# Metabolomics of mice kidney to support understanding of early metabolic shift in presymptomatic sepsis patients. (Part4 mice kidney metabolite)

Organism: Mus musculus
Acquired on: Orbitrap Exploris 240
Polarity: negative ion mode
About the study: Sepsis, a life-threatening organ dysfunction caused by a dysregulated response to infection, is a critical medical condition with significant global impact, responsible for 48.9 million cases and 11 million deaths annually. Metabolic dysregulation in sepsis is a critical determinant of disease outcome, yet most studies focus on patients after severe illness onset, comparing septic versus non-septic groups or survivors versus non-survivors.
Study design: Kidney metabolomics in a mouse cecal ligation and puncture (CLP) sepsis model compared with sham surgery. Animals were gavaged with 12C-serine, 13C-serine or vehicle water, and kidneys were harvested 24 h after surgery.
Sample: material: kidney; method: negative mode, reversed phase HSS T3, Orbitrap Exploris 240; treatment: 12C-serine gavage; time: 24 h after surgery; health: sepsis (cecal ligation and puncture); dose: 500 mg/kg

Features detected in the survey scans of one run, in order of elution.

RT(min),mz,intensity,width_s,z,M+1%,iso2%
6.68,274.112,8.6e4,3,-,-,-
6.68,570.275,7.1e4,3,-,-,-
6.69,414.261,3.3e5,3,-,-,-
6.69,368.036,3.1e5,3,1,32,70
6.69,513.178,2.8e5,3,-,-,-
6.69,311.159,2.7e5,3,-,-,-
6.69,343.096,2.6e5,3,-,-,-
6.69,372.099,1.9e5,3,-,-,-
6.69,384.100,1.7e5,3,-,-,-
6.69,342.088,1.7e5,3,-,-,-
6.69,386.099,1.5e5,3,-,-,-
6.69,379.146,1.4e5,3,-,-,-
6.69,345.096,1.3e5,3,-,-,-
6.69,279.148,1.2e5,3,-,-,-
6.69,333.068,1.2e5,3,-,-,-
6.69,709.910,1.0e5,2,-,-,-
6.69,494.239,1.0e5,3,-,-,-
6.69,411.084,1.0e5,3,-,-,-
6.69,456.081,1.0e5,3,-,-,-
6.69,244.169,1.0e5,3,-,-,-
6.69,401.071,9.8e4,3,-,-,-
6.69,529.299,9.3e4,3,-,-,-
6.69,315.005,8.8e4,3,-,-,-
6.69,359.140,7.4e4,3,-,-,-
6.69,414.167,7.4e4,3,-,-,-
6.69,376.070,7.4e4,3,-,-,-
6.69,203.082,7.2e4,4,-,-,-
6.69,391.042,7.0e4,3,-,-,-
6.69,328.149,6.9e4,3,-,-,-
6.69,436.111,6.6e4,3,-,-,-
6.69,433.257,5.9e4,4,-,-,-
6.69,754.376,5.6e4,3,-,-,-
6.69,521.258,5.5e4,3,-,-,-
6.69,414.215,5.3e4,5,-,-,-
6.70,330.203,2.7e5,3,-,-,-
6.70,261.124,2.7e5,3,1,17,-
6.70,364.188,2.2e5,5,1,21,-
6.70,358.198,2.0e5,3,-,-,-
6.70,214.109,1.4e5,5,-,-,-
6.70,572.256,1.4e5,3,-,-,-
